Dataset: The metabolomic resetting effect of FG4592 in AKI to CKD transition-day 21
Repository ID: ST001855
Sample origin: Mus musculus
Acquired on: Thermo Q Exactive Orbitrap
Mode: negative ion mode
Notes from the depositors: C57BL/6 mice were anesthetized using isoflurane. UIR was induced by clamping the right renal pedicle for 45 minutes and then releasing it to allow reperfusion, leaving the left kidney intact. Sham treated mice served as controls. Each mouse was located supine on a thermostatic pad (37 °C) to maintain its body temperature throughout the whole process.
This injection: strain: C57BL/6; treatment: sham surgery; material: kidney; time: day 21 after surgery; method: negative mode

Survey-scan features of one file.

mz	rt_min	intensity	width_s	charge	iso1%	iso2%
433.122	1.11	4.2e4	4	-	-	-
294.030	1.11	3.5e4	3	-	-	-
447.138	1.11	3.1e4	4	-	-	-
294.831	1.12	2.3e5	29	1	24	-
338.989	1.12	1.7e5	4	-	-	-
85.028	1.12	1.5e5	5	-	-	-
388.994	1.12	1.0e5	3	-	-	-
376.100	1.12	8.7e4	4	-	-	-
303.084	1.12	8.7e4	9	-	-	-
271.058	1.12	6.2e4	4	-	-	-
238.892	1.12	5.4e4	3	-	-	-
235.046	1.12	4.9e4	4	-	-	-
481.978	1.12	4.5e4	3	-	-	-
317.099	1.12	3.8e4	5	-	-	-
440.044	1.12	3.2e4	3	-	-	-
331.958	1.12	3.0e4	3	-	-	-
244.046	1.12	3.0e4	3	-	-	-
283.025	1.12	2.6e4	3	-	-	-
152.045	1.12	2.6e4	8	-	-	-
173.008	1.14	5.3e5	5	-	-	-
274.951	1.14	3.8e5	3	-	-	-
196.975	1.14	3.0e5	5	-	-	-
272.935	1.14	2.7e5	3	-	-	-
238.987	1.14	2.6e5	4	-	-	-
338.997	1.14	1.4e5	4	-	-	-
246.008	1.14	1.3e5	3	-	-	-
111.007	1.14	1.2e5	6	-	-	-
289.998	1.14	1.1e5	3	-	-	-
241.002	1.14	9.1e4	8	-	-	-
187.024	1.14	8.5e4	11	-	-	-
158.992	1.14	8.5e4	4	-	-	-
189.040	1.14	8.3e4	5	-	-	-
139.039	1.14	7.3e4	5	-	-	-
226.986	1.14	6.6e4	3	-	-	-
189.003	1.14	6.1e4	9	-	-	-
353.005	1.14	5.5e4	4	-	-	-
332.110	1.14	5.4e4	5	-	-	-
287.958	1.14	2.7e4	7	-	-	-
273.002	1.15	6.6e5	5	-	-	-
161.008	1.15	1.5e5	4	-	-	-
579.028	1.15	6.1e4	4	-	-	-
282.953	1.18	4.0e5	4	-	-	-
179.882	1.18	2.2e5	4	-	-	-
272.000	1.18	1.9e5	5	-	-	-
521.984	1.18	1.7e5	5	-	-	-
302.011	1.18	7.4e4	8	-	-	-
117.054	1.18	6.5e4	49	-	-	-
173.117	1.18	4.8e4	42	-	-	-
196.931	1.21	5.2e5	6	-	-	-
98.963	1.21	4.5e5	4	-	-	-
311.002	1.21	4.2e5	6	-	-	-
322.078	1.21	2.1e5	4	-	-	-
247.057	1.21	1.8e5	6	-	-	-
318.094	1.21	1.5e5	4	-	-	-
299.066	1.21	7.4e4	6	-	-	-
402.996	1.21	6.6e4	6	-	-	-
112.936	1.23	4.6e5	6	-	-	-
88.986	1.23	1.8e5	14	-	-	-
429.028	1.23	1.7e5	6	-	-	-
226.065	1.23	7.0e4	36	-	-	-
224.023	1.25	5.1e5	6	-	-	-
218.067	1.25	4.5e5	4	-	-	-
261.073	1.25	3.8e5	9	-	-	-
366.107	1.25	3.7e5	6	-	-	-
152.985	1.25	2.9e5	6	-	-	-
207.014	1.25	1.7e5	6	-	-	-
138.969	1.25	1.7e5	6	-	-	-
182.996	1.25	1.2e5	4	-	-	-
168.990	1.25	8.3e4	4	-	-	-
156.029	1.25	6.1e4	6	-	-	-
257.078	1.25	4.6e4	8	-	-	-
442.018	1.28	5.9e5	6	-	-	-
190.017	1.28	5.5e5	4	-	-	-
142.974	1.28	4.2e5	4	-	-	-
192.066	1.28	8.6e4	11	-	-	-
171.040	1.30	5.8e5	6	-	-	-
142.050	1.30	5.0e5	18	-	-	-
233.078	1.30	4.2e5	6	-	-	-
275.126	1.30	2.8e5	7	-	-	-
193.049	1.30	1.2e5	8	-	-	-
290.100	1.33	6.2e5	7	-	-	-
114.018	1.33	5.4e5	7	-	-	-
250.057	1.33	3.2e5	7	-	-	-
152.001	1.33	3.0e5	4	-	-	-
260.089	1.33	3.0e5	7	-	-	-
274.105	1.33	2.3e5	8	-	-	-
92.673	1.33	1.5e5	11	-	-	-
112.039	1.35	5.7e5	10	-	-	-
158.045	1.35	5.3e5	5	-	-	-
202.071	1.35	5.1e5	7	-	-	-
85.028	1.35	5.1e5	5	-	-	-
103.002	1.35	4.8e5	5	-	-	-
271.105	1.35	3.8e5	5	-	-	-
141.018	1.35	1.9e5	7	-	-	-
197.022	1.35	1.6e5	5	-	-	-
207.050	1.37	6.6e5	7	-	-	-
163.060	1.37	5.7e5	10	-	-	-
217.082	1.37	5.7e5	5	-	-	-
267.072	1.37	5.4e5	4	-	-	-
99.007	1.37	5.2e5	8	-	-	-
